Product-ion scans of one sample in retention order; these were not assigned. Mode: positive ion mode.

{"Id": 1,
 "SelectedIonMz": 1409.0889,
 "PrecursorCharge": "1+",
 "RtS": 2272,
 "peakList": [[703.6216, 5473], [706.5871, 6865], [720.6328, 818], [889.6530, 9999]]}

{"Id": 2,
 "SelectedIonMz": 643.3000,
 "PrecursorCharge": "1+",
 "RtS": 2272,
 "peakList": [[267.2442, 3642], [268.2335, 1305], [269.2692, 1384], [340.0026, 417], [342.0201, 1018], [626.2266, 9999]]}

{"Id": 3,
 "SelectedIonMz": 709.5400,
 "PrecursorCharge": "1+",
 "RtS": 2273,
 "peakList": [[184.0719, 9999], [185.0754, 3960], [186.0761, 3061], [187.0796, 479]]}

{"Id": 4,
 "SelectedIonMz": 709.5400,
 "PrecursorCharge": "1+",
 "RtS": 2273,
 "peakList": [[183.9897, 9999], [184.9905, 4594], [186.0140, 3542], [186.9955, 497], [625.4343, 518]]}

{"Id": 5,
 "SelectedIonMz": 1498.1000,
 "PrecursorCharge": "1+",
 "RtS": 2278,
 "peakList": [[732.6111, 6762], [733.5870, 6010], [734.5786, 3806], [746.5989, 1172], [747.6511, 1340], [764.5908, 4814], [765.6063, 8070], [766.6073, 9999], [779.6639, 1080], [780.6140, 1471]]}

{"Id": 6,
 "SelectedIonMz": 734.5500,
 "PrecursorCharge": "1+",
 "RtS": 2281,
 "peakList": [[184.0328, 9999], [185.0370, 3029], [186.0377, 1317]]}

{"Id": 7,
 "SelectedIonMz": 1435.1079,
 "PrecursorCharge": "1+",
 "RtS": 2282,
 "peakList": [[703.5923, 6157], [732.5625, 7651], [746.6709, 903], [915.6235, 9999]]}

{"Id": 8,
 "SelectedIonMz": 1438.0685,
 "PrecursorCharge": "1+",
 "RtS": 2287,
 "peakList": [[706.5865, 9228], [720.6519, 1307], [732.5787, 9999], [746.6472, 1409], [889.6641, 473], [915.7134, 456], [1379.1727, 549]]}

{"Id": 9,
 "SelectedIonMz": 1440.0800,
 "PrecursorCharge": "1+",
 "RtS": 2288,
 "peakList": [[706.5796, 5512], [707.5710, 9023], [708.5765, 5107], [721.5757, 1378], [722.6146, 885], [732.5883, 5629], [733.5895, 9999], [734.5835, 6249], [747.5984, 1315], [1381.1643, 889]]}

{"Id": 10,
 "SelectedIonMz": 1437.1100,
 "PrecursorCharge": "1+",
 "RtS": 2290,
 "peakList": [[703.6863, 3410], [704.7062, 7255], [705.6595, 3874], [732.5848, 4387], [733.7045, 9999], [734.6266, 5336], [747.6852, 1177], [915.6821, 4736], [916.6923, 9159], [917.7343, 8612]]}

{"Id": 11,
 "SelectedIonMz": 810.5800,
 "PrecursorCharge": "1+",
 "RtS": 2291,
 "peakList": [[184.0070, 9999], [184.9902, 2235], [186.0032, 714], [625.5469, 1250], [793.5324, 417]]}

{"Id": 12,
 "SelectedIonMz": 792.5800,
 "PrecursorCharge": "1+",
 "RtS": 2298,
 "peakList": [[184.0054, 9999], [606.5899, 401], [607.5967, 2430], [651.5601, 3283]]}

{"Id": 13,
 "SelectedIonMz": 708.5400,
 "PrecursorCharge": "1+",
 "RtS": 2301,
 "peakList": [[184.0720, 9999], [185.0756, 2514], [186.0762, 1210]]}

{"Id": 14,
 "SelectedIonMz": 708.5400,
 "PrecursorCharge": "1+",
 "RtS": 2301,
 "peakList": [[184.0234, 9999], [185.0124, 3291], [186.0189, 1254], [652.4037, 491]]}

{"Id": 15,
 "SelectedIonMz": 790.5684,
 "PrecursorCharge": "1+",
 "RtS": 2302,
 "peakList": [[184.0771, 1755], [605.6115, 6010], [649.5735, 9999]]}

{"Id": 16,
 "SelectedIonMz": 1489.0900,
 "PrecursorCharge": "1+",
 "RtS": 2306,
 "peakList": [[706.5579, 7109], [707.5715, 5888], [720.5831, 1121], [721.6450, 950], [782.6034, 8276], [783.6080, 9999], [796.6196, 1172], [797.6310, 1355], [966.6987, 817], [1430.1343, 752]]}

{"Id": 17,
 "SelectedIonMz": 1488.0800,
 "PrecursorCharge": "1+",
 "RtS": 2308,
 "peakList": [[706.5544, 7665], [720.5898, 1172], [732.5748, 590], [756.5990, 648], [782.5953, 9999], [783.5895, 578], [796.6219, 1415], [965.6631, 773], [1429.0612, 553]]}

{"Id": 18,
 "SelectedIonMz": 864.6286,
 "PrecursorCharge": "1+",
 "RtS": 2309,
 "peakList": [[184.0719, 6782], [211.1505, 552], [256.2612, 632], [266.2818, 881], [284.2921, 2169], [302.2998, 928], [410.7026, 462], [522.5200, 9999], [540.5330, 669], [751.4205, 511]]}

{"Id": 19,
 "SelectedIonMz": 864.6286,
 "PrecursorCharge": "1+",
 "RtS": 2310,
 "peakList": [[522.5345, 746], [540.5401, 9999], [541.1642, 487], [702.5709, 1212], [733.5942, 1852]]}

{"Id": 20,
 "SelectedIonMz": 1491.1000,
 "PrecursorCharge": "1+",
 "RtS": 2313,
 "peakList": [[732.5948, 8774], [733.5844, 8124], [746.5984, 1372], [747.6535, 1098], [758.6116, 9999], [759.6056, 9774], [772.6193, 1171], [773.7169, 1720], [915.8679, 483], [1432.2457, 1069]]}

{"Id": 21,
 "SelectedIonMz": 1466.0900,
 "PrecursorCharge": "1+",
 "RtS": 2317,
 "peakList": [[707.6093, 756], [732.6068, 5483], [733.5974, 9999], [734.5911, 5439], [746.5983, 716], [747.5912, 1242], [748.6429, 908], [759.6404, 926], [760.6813, 704], [1407.1111, 599]]}

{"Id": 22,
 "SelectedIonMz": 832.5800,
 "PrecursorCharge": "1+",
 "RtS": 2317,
 "peakList": [[183.9993, 9999], [648.5385, 973], [649.5478, 427], [771.5433, 560], [772.5306, 6547], [773.5231, 2815]]}

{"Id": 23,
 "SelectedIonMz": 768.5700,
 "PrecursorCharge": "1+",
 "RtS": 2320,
 "peakList": [[184.0114, 9999], [185.0171, 2311], [186.0128, 945], [627.5527, 1660]]}

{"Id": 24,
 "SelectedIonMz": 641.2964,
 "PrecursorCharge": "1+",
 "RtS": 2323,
 "peakList": [[267.2455, 5991], [340.0073, 1745], [624.2314, 9999]]}

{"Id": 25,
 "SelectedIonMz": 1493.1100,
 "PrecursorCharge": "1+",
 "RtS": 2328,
 "peakList": [[732.5750, 3982], [733.5990, 8285], [734.5842, 8373], [735.6161, 3711], [758.6743, 4255], [759.6050, 9999], [760.6246, 9203], [761.6638, 4887], [774.6658, 1534], [1434.1212, 1444]]}

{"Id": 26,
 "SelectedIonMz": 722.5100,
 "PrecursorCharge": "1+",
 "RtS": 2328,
 "peakList": [[184.0209, 804], [359.2480, 3154], [361.2477, 491], [362.2292, 1599], [364.2249, 9999], [364.8549, 509], [704.5458, 1875]]}

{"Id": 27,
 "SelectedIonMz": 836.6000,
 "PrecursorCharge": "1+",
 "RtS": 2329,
 "peakList": [[183.9958, 9999], [184.9881, 1872], [185.9897, 487], [651.5599, 4052]]}

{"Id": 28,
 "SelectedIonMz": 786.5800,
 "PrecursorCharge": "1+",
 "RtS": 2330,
 "peakList": [[183.9993, 9999], [184.9873, 2558], [185.9973, 1094], [645.5744, 1016], [727.5020, 409], [743.4853, 1217]]}

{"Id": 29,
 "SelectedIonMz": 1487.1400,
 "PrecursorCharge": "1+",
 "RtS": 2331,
 "peakList": [[705.6335, 5566], [719.6870, 475], [782.6030, 9984], [783.6398, 785], [784.5583, 413], [796.7101, 1163], [965.6534, 9999], [966.7129, 512], [967.6548, 621]]}

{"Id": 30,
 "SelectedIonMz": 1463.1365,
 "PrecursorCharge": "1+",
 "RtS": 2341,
 "peakList": [[705.6222, 6254], [758.5946, 9999], [772.6381, 966], [941.6504, 9667]]}

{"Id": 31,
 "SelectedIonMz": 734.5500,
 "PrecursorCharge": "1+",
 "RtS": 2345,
 "peakList": [[184.0370, 9999], [185.0207, 3093], [186.0332, 1229]]}

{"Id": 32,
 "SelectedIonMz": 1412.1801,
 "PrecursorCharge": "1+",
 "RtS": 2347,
 "peakList": [[705.6616, 5122], [706.6258, 9999], [707.6165, 5195], [720.6493, 505], [888.7445, 1795], [889.7034, 4948], [890.6753, 4926]]}

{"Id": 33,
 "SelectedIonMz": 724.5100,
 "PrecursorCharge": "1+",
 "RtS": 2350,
 "peakList": [[359.2457, 1661], [360.2521, 3156], [361.2479, 2311], [364.2377, 7172], [365.2368, 9999], [366.2567, 5566], [583.5048, 566], [668.3648, 1416], [706.5404, 3506]]}

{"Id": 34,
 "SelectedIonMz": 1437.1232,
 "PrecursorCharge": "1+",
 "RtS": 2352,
 "peakList": [[705.6241, 7460], [732.5860, 9687], [746.6168, 1030], [915.6426, 9999]]}

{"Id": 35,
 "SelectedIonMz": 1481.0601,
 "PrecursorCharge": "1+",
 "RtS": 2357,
 "peakList": [[720.4548, 3452], [721.6045, 9999], [722.6207, 3982], [723.7042, 3459], [735.7303, 5107], [748.5770, 3977], [759.7015, 5649], [760.6616, 7548], [761.8107, 4397], [776.7413, 3444]]}

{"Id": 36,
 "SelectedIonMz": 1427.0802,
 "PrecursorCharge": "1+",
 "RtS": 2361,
 "peakList": [[705.6908, 3337], [706.6592, 6498], [707.6251, 7475], [720.6582, 5873], [721.6783, 9999], [722.5842, 5644], [735.6757, 1682], [903.7119, 2207], [904.7305, 8598], [905.7703, 7792]]}

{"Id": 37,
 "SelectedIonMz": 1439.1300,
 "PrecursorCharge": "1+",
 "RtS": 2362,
 "peakList": [[705.7435, 4509], [706.6230, 7265], [707.6072, 5029], [732.6111, 6171], [733.5973, 9999], [734.6033, 5239], [747.6605, 1030], [915.6748, 3215], [916.6812, 7885], [917.6687, 6367]]}

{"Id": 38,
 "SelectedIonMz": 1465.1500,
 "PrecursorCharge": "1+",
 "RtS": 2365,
 "peakList": [[705.6454, 3237], [706.6078, 6537], [707.6117, 3569], [733.5687, 2131], [758.6117, 5776], [759.6187, 9999], [760.6149, 5263], [941.6848, 3139], [942.6711, 7118], [943.6864, 6035]]}

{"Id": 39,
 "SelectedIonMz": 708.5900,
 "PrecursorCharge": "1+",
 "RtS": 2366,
 "peakList": [[184.0720, 9999], [185.0756, 3166], [186.0763, 2281]]}

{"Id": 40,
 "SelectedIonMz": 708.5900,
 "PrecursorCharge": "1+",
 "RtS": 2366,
 "peakList": [[184.0177, 9999], [185.0053, 4338], [186.0096, 2934], [690.5938, 788]]}

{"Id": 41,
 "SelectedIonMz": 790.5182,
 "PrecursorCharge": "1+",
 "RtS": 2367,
 "peakList": [[184.0046, 1638], [605.6002, 1550], [649.5170, 9999], [650.2761, 416]]}

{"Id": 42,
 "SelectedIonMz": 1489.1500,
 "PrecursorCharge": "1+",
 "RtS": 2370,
 "peakList": [[705.6011, 6044], [706.6796, 401], [782.7554, 425], [783.7126, 979], [784.6523, 9999], [798.7585, 871], [966.6869, 469], [967.7167, 9003]]}

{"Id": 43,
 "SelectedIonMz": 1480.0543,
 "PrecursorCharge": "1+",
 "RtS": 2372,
 "peakList": [[720.5774, 4992], [721.7191, 9999], [722.6095, 3435], [733.6279, 2496], [734.6063, 3991], [746.7469, 2925], [747.6818, 2352], [758.6538, 5073], [759.6849, 9711], [760.6858, 5634]]}

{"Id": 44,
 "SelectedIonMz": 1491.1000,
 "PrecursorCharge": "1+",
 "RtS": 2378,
 "peakList": [[706.5892, 3408], [732.5927, 7861], [733.6140, 7841], [758.6113, 8871], [759.6060, 9999], [784.6384, 3466], [785.6083, 4646], [786.6401, 2345], [968.6969, 3269], [969.7039, 2885]]}

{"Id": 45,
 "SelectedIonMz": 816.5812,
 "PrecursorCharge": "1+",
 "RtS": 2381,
 "peakList": [[184.0046, 9999], [550.3649, 1512], [631.5830, 2680], [675.5704, 2152]]}

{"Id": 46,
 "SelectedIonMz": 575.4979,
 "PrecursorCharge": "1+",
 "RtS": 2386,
 "peakList": [[135.0639, 2155], [149.0751, 1376], [219.1609, 1755], [237.1693, 7472], [247.2072, 2097], [265.2115, 9999], [293.2257, 1458], [321.2449, 2024], [501.4762, 3349], [519.4011, 2484]]}

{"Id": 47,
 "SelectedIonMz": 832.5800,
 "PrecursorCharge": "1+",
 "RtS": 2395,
 "peakList": [[184.0145, 9999], [647.5757, 413], [772.5245, 1706], [773.5462, 1874]]}

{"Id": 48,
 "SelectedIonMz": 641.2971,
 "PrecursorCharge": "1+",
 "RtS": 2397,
 "peakList": [[249.1875, 520], [267.2054, 7778], [339.9654, 2173], [584.3888, 953], [585.4089, 4340], [622.6240, 464], [623.6667, 2380], [624.2973, 9999]]}

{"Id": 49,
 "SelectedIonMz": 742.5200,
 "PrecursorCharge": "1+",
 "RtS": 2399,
 "peakList": [[184.0325, 1658], [599.5638, 752], [600.6035, 1232], [601.5745, 9999], [683.4965, 1008]]}

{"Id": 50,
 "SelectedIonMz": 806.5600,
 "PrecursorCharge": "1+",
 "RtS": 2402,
 "peakList": [[184.0256, 9999], [623.5375, 1666], [651.5687, 507], [746.5258, 554], [747.5424, 8617]]}

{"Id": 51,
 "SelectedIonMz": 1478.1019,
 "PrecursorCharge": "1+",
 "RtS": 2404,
 "peakList": [[720.5812, 8612], [732.5997, 5229], [734.6213, 1432], [746.5856, 5864], [758.5847, 9999], [760.6042, 991], [772.6251, 1654], [903.6960, 609], [941.7612, 494], [1419.1887, 1099]]}

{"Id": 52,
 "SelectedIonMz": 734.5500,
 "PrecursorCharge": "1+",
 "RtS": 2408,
 "peakList": [[184.0313, 9999], [185.0147, 2712], [186.0045, 1106]]}

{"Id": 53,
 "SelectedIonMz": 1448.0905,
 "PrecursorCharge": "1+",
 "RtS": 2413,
 "peakList": [[690.5981, 8046], [704.6026, 1084], [716.6096, 1044], [732.6411, 912], [758.6091, 9999], [772.6755, 1798], [941.6708, 807], [1389.1595, 431]]}

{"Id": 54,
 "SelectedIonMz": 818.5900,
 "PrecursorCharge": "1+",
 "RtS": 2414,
 "peakList": [[184.0248, 9999], [185.0011, 1595], [550.4565, 429], [551.3676, 923], [552.3737, 406], [633.6454, 1027], [801.5298, 525]]}

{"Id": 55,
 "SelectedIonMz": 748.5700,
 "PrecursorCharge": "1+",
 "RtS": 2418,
 "peakList": [[184.0720, 9999], [185.0755, 2420], [186.0762, 1023]]}

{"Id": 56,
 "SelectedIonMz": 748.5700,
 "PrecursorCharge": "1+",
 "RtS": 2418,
 "peakList": [[184.0075, 9999], [185.0015, 2868], [186.0085, 1088], [359.2354, 1232], [364.2298, 666], [388.2476, 776], [390.2657, 4738], [730.5549, 1100]]}

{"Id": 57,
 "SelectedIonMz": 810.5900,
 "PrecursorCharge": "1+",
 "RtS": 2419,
 "peakList": [[184.0169, 9999], [185.0028, 1390]]}

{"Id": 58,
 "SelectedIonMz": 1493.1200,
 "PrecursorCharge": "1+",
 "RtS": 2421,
 "peakList": [[733.5928, 623], [734.6874, 622], [746.6024, 9511], [747.6164, 9999], [759.5701, 685], [760.6381, 2031], [761.6254, 1827], [929.7206, 587], [930.7648, 569], [1434.1121, 727]]}

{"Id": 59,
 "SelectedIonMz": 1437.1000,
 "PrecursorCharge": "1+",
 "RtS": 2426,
 "peakList": [[690.5825, 8466], [691.6065, 7504], [704.6108, 1307], [705.6008, 2237], [732.5873, 1853], [746.6144, 9315], [747.6320, 9999], [761.6011, 1333], [915.6626, 1716], [1378.1161, 1335]]}

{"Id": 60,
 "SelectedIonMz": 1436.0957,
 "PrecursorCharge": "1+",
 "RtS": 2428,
 "peakList": [[690.6115, 8363], [704.6030, 1208], [716.6257, 764], [720.6579, 796], [746.6268, 9999], [760.6329, 1243], [873.7383, 415], [929.7942, 803], [1377.2281, 564]]}

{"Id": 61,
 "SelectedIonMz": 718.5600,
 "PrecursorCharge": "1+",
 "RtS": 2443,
 "peakList": [[184.0314, 9999], [185.0030, 1002], [577.5307, 1243]]}

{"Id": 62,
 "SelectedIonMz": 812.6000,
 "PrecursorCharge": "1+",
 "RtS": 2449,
 "peakList": [[184.0328, 9999], [185.0069, 2185], [185.9964, 597], [627.5695, 2464], [753.5403, 1589]]}

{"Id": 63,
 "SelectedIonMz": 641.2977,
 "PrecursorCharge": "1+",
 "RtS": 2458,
 "peakList": [[267.2325, 5097], [340.0294, 1672], [529.4122, 926], [570.5305, 526], [584.4779, 586], [585.4690, 9999], [622.8934, 409], [623.6913, 1701], [624.3227, 8241]]}

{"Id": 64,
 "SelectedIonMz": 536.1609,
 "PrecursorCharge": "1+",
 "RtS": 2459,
 "peakList": [[149.0435, 4445], [167.0540, 1368], [221.0824, 1093], [223.0618, 937], [281.0489, 6733], [299.0593, 9999], [341.0147, 776], [344.9732, 2678], [359.0253, 1570], [415.0329, 3691]]}

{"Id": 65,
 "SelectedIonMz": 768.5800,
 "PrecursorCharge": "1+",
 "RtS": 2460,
 "peakList": [[184.0178, 9999], [184.9996, 2020], [186.0108, 637], [527.3459, 699], [528.3392, 413], [585.5144, 1041], [625.5392, 615], [626.5882, 835], [627.5457, 7421], [709.5280, 5615]]}

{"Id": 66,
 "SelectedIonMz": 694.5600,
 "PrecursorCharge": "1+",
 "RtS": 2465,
 "peakList": [[184.0719, 9999], [185.0754, 2832], [186.0761, 1273]]}

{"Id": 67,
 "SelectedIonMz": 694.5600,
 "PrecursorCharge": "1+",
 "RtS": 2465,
 "peakList": [[184.0256, 9999], [185.0125, 3159], [186.0151, 1412], [637.4522, 457], [638.4238, 3354]]}

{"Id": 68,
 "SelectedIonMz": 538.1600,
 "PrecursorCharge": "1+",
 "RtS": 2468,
 "peakList": [[149.0434, 7240], [167.0540, 2330], [281.0487, 5517], [282.0490, 2622], [283.0459, 6235], [299.0590, 9286], [300.0593, 3842], [301.0562, 9999], [346.9709, 3454], [417.0310, 5971]]}

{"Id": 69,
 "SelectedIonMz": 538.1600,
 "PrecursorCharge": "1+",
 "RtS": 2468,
 "peakList": [[281.0370, 926], [282.0207, 477], [283.0205, 1077], [505.1303, 3877], [520.0648, 1352], [521.1289, 9999], [521.7516, 427]]}

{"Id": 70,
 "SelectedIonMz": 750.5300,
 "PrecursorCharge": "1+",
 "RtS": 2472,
 "peakList": [[364.2500, 7367], [365.2536, 9999], [366.2635, 5224], [385.2807, 1883], [386.2812, 3698], [387.2674, 2912], [609.5671, 1040], [732.5577, 3469]]}

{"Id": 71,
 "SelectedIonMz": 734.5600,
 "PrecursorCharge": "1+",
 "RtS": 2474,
 "peakList": [[184.0270, 9999], [185.0054, 2527], [186.0155, 1141]]}

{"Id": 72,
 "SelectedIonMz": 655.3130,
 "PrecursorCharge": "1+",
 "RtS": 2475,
 "peakList": [[263.2499, 663], [281.2247, 7236], [339.9539, 1932], [341.2749, 519], [371.3499, 468], [509.5004, 3244], [531.4821, 1689], [599.3733, 1520], [637.5936, 2531], [638.3054, 9999]]}

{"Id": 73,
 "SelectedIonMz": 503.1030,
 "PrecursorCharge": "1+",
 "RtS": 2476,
 "peakList": [[149.0436, 9999], [167.0541, 2907], [221.0825, 2402], [239.0929, 1208], [281.0489, 6186], [299.0593, 9496], [341.0150, 1355], [344.9734, 6244], [359.0255, 2268], [415.0329, 3515]]}

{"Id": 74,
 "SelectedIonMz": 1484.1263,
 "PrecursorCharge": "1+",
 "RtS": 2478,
 "peakList": [[692.5659, 8183], [716.5829, 1366], [717.6096, 1809], [718.6061, 7734], [766.5942, 6445], [767.7227, 2810], [768.6422, 1389], [792.6116, 9999], [806.6112, 1639], [1425.1951, 1216]]}

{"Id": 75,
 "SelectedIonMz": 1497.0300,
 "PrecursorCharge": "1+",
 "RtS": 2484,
 "peakList": [[532.4196, 2363], [705.6313, 4497], [730.6945, 2863], [731.6537, 2051], [766.6403, 3315], [792.7072, 9999], [793.7191, 5624], [806.6852, 2534], [975.7125, 4909], [977.7455, 1991]]}

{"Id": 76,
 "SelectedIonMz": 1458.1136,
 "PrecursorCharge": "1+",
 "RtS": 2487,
 "peakList": [[692.5881, 9999], [706.6133, 1016], [742.5896, 421], [766.6031, 7319], [767.5964, 458], [780.6177, 1322], [875.7103, 419], [949.7036, 809], [1399.1306, 577]]}

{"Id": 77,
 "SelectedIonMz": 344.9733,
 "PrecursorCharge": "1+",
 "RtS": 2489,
 "peakList": [[233.2079, 3430], [243.2227, 809], [288.3082, 6430], [289.2874, 3366], [298.2748, 865], [299.2547, 1120], [313.2423, 9999], [327.2791, 8036], [328.2064, 892], [329.1164, 1241]]}

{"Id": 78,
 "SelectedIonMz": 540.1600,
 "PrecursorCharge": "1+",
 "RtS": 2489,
 "peakList": [[149.0435, 4895], [151.0401, 3383], [283.0461, 6249], [284.0463, 2472], [285.0426, 2585], [300.0594, 2759], [301.0562, 9999], [302.0567, 3767], [303.0533, 4621], [419.0286, 4863]]}

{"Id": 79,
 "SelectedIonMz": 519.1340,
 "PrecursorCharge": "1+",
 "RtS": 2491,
 "peakList": [[149.0435, 2339], [167.0544, 595], [221.0822, 522], [262.2508, 601], [264.2664, 9999], [265.2700, 1620], [281.0486, 3000], [299.0591, 4392], [344.9731, 1826], [359.0243, 572]]}

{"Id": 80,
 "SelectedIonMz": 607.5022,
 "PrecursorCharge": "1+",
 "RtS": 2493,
 "peakList": [[279.2262, 4160], [495.2753, 902], [551.3456, 9999], [589.5154, 595]]}

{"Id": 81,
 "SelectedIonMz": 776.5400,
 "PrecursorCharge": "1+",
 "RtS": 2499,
 "peakList": [[385.2675, 1733], [386.2599, 3293], [387.2579, 2263], [390.2637, 6689], [391.2672, 9999], [392.2701, 5327], [591.5657, 761], [635.5536, 1015], [758.5651, 2910]]}

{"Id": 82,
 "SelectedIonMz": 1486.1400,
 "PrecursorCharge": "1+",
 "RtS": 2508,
 "peakList": [[692.5470, 3220], [693.5947, 3957], [718.5852, 9999], [719.5909, 6288], [720.5938, 4343], [766.6031, 4563], [767.6019, 4648], [768.6257, 9931], [793.6189, 2851], [794.6898, 4043]]}

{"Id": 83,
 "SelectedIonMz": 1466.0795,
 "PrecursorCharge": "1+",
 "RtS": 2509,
 "peakList": [[693.6892, 4238], [718.6868, 4079], [719.6934, 9799], [720.6870, 7406], [732.6643, 6996], [733.7266, 5493], [734.7404, 8881], [746.6409, 8847], [747.7426, 9999], [748.6244, 8534]]}

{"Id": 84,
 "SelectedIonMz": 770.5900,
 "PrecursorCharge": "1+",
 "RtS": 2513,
 "peakList": [[184.0095, 7079], [185.0058, 1733], [186.0185, 612], [386.2350, 618], [505.2193, 456], [629.5576, 2551], [647.5203, 978], [727.4988, 9999]]}

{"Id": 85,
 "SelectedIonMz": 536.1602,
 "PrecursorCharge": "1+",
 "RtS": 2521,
 "peakList": [[149.0435, 4428], [167.0539, 1412], [221.0825, 1204], [223.0617, 853], [281.0488, 6528], [299.0592, 9999], [344.9732, 2384], [359.0252, 1452], [415.0327, 3488], [479.2669, 1871]]}

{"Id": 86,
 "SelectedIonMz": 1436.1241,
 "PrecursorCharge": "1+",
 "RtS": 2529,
 "peakList": [[692.5920, 525], [717.5988, 561], [718.5906, 9999], [719.5581, 760], [720.6024, 539], [732.5970, 1618], [901.5951, 1051], [1377.1667, 475]]}

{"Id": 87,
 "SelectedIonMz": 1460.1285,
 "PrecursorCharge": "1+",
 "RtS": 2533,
 "peakList": [[692.5855, 4152], [718.6363, 9999], [732.7081, 1133], [742.6544, 6601], [744.7268, 958], [756.6301, 1081], [768.6719, 5185], [782.7069, 622], [925.7362, 884], [1401.2289, 918]]}

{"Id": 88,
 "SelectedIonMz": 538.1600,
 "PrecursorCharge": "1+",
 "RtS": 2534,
 "peakList": [[149.0435, 8437], [167.0540, 2373], [281.0486, 5932], [282.0491, 2915], [283.0459, 6459], [299.0591, 8388], [300.0594, 4260], [301.0562, 9999], [346.9709, 4216], [417.0309, 4084]]}

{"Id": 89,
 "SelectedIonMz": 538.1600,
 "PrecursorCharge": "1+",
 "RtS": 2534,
 "peakList": [[281.0263, 829], [282.0242, 532], [283.0310, 1059], [505.1270, 3557], [520.1864, 1806], [521.1544, 9999]]}

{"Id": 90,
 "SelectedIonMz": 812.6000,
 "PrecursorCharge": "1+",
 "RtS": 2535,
 "peakList": [[184.0090, 9999], [184.9951, 2032], [185.9954, 615], [627.5707, 4240]]}

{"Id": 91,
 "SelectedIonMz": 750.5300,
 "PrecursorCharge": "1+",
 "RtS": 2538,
 "peakList": [[364.2844, 2282], [365.2704, 2412], [366.2610, 1190], [385.2875, 462], [386.2837, 939], [387.2889, 970], [390.2917, 1234], [609.5609, 9999], [732.5728, 1083]]}

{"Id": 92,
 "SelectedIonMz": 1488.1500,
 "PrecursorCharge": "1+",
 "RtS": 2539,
 "peakList": [[718.6470, 5908], [719.6726, 8300], [720.6791, 6611], [742.6627, 2070], [746.7043, 1865], [768.6866, 8149], [769.6771, 9999], [770.7200, 7240], [783.8229, 1354], [952.8370, 1460]]}

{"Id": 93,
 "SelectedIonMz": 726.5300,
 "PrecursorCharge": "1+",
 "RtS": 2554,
 "peakList": [[361.2760, 1525], [362.2693, 2954], [363.2843, 2164], [364.2520, 7035], [365.2518, 9999], [366.2233, 5317], [708.5519, 3293]]}

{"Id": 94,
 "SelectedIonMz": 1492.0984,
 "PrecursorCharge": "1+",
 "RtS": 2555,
 "peakList": [[719.6819, 997], [732.5881, 9726], [734.5810, 4292], [746.6555, 1783], [758.6091, 4843], [760.6311, 9999], [772.6780, 872], [773.5635, 774], [774.7271, 1433], [1433.1329, 1421]]}

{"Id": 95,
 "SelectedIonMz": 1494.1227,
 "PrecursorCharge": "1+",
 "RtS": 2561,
 "peakList": [[734.6028, 8525], [748.6086, 1459], [760.6171, 9999], [761.5876, 528], [774.6350, 1228], [917.7043, 494], [943.7557, 501], [1435.1372, 637]]}

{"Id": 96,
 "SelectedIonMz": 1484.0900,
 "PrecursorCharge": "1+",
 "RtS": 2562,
 "peakList": [[692.6240, 1151], [716.6189, 3274], [718.7091, 6796], [732.7225, 2065], [742.5822, 3308], [766.6780, 7787], [768.7065, 9999], [780.6642, 921], [794.7582, 3283], [1425.2795, 1575]]}

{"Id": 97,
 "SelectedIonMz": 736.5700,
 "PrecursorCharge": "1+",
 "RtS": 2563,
 "peakList": [[184.0719, 9999], [185.0755, 2583], [186.0762, 1000]]}

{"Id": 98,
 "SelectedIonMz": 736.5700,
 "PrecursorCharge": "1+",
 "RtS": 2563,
 "peakList": [[184.0141, 9999], [184.9938, 3132], [185.9957, 1196], [378.2604, 890]]}

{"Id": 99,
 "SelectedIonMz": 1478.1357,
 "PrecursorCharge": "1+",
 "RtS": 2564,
 "peakList": [[718.6412, 9999], [732.6511, 1146], [734.6085, 1412], [744.6345, 2502], [760.6078, 6659], [761.6245, 416], [774.6317, 1483], [943.6752, 890], [1419.1357, 810]]}

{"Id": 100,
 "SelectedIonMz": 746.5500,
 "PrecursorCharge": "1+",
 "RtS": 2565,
 "peakList": [[184.0491, 9999], [185.0339, 1158], [605.5494, 1134], [623.5571, 543], [703.5143, 6713]]}

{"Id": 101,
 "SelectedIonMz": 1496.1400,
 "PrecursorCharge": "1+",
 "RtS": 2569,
 "peakList": [[734.6034, 5580], [735.6323, 8793], [736.6321, 4611], [749.6520, 1265], [760.6514, 5126], [761.6387, 9999], [762.6349, 6498], [775.6583, 1297], [776.7205, 1092], [1437.2327, 1144]]}

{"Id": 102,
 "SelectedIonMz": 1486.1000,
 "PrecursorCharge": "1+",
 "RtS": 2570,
 "peakList": [[692.6450, 2203], [718.6268, 8402], [732.8481, 1172], [742.6495, 3235], [744.7260, 2123], [768.5835, 9999], [782.6873, 1444], [794.6956, 1463], [951.7815, 772], [1427.2521, 1040]]}

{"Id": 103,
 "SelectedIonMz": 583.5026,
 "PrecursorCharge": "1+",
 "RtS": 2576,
 "peakList": [[203.1309, 777], [267.1954, 602], [269.1843, 2042], [277.2450, 767], [279.2460, 9999], [285.1804, 1307], [491.5063, 1573], [509.5033, 1029], [527.3968, 3708], [565.5421, 3034]]}

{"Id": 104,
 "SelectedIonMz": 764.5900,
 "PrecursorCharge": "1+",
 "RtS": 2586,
 "peakList": [[184.0718, 9999], [185.0753, 4184], [186.0760, 4397], [187.0797, 991]]}

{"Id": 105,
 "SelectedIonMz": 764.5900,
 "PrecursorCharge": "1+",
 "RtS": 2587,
 "peakList": [[184.0227, 9999], [185.0153, 5131], [186.0172, 5165], [187.0217, 1135], [609.6237, 547], [623.5349, 1238], [705.5399, 737]]}

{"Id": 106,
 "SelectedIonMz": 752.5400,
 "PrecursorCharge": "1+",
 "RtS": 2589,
 "peakList": [[362.2573, 2423], [364.2498, 6386], [365.2441, 8671], [366.2393, 4294], [388.2814, 4340], [389.2735, 2785], [390.2715, 6323], [391.2644, 9999], [392.2592, 5922], [734.5812, 6161]]}

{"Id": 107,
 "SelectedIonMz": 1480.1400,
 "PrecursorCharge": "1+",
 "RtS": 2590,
 "peakList": [[718.5688, 5888], [719.6050, 9999], [720.6155, 7402], [734.6155, 3205], [735.6429, 1689], [745.6245, 3545], [746.6245, 3391], [760.6309, 6845], [761.6310, 7338], [762.6511, 3208]]}

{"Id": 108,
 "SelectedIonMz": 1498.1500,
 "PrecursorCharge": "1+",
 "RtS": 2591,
 "peakList": [[734.6563, 2281], [735.6480, 7206], [736.6364, 9936], [737.6496, 7260], [738.6223, 2226], [760.6522, 2849], [761.6492, 7333], [762.6627, 9999], [763.6361, 7294], [764.6387, 2844]]}

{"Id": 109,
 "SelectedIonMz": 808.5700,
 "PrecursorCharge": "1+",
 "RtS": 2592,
 "peakList": [[184.0643, 3396], [625.6010, 1792], [749.5667, 9999]]}

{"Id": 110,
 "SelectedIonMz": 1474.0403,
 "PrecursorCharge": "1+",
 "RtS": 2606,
 "peakList": [[705.7456, 3103], [706.7246, 3386], [734.6572, 2956], [737.5902, 3000], [739.7830, 3745], [742.6967, 7704], [744.5968, 9999], [758.1841, 4099], [768.7612, 6132], [782.6840, 2712]]}

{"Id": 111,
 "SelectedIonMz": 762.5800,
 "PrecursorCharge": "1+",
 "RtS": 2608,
 "peakList": [[184.0353, 9999], [185.0087, 2973], [186.0330, 1003]]}

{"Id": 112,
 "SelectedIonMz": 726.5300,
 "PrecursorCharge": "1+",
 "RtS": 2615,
 "peakList": [[337.2748, 590], [361.2761, 1537], [362.2734, 2956], [363.2798, 2160], [364.2603, 6972], [365.2546, 9999], [366.2486, 5322], [390.2618, 2688], [585.5320, 5410], [708.5723, 3698]]}

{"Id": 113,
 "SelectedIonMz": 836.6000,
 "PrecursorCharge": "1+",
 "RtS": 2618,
 "peakList": [[184.0116, 9999], [184.9865, 1038], [651.5685, 4621]]}

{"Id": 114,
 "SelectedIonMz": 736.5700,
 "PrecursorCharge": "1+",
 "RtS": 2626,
 "peakList": [[184.0720, 9999], [185.0755, 2671], [186.0762, 1106]]}

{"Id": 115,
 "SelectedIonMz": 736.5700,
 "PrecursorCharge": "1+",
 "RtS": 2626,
 "peakList": [[184.0336, 9999], [185.0031, 3039], [186.0113, 1313]]}

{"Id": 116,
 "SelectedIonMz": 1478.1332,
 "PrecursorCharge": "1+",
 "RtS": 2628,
 "peakList": [[692.6620, 953], [718.6042, 9999], [732.6100, 1241], [734.5883, 867], [744.6202, 1578], [760.6056, 6982], [774.6471, 1449], [786.7251, 735], [943.7747, 820], [1419.1432, 763]]}

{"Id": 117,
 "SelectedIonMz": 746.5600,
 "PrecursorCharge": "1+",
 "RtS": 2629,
 "peakList": [[184.0253, 9999], [184.9643, 1024], [605.5511, 576], [703.4996, 2788]]}

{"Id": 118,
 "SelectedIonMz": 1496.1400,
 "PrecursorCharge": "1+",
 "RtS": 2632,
 "peakList": [[734.6198, 5141], [735.6198, 9237], [736.6177, 4543], [749.6730, 1545], [760.6504, 5395], [761.6453, 9999], [762.6241, 5893], [775.6520, 1804], [776.7242, 927], [1437.2191, 1123]]}

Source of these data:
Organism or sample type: Homo sapiens
MS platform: LTQ Orbitrap Velos
Preparation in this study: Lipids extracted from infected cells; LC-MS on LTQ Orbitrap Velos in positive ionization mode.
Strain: 2B4
Material: cells
Treatment: icSARS-CoV infection
Time: 36 h post-infection
Method: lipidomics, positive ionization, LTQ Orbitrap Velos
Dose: MOI 5
Title: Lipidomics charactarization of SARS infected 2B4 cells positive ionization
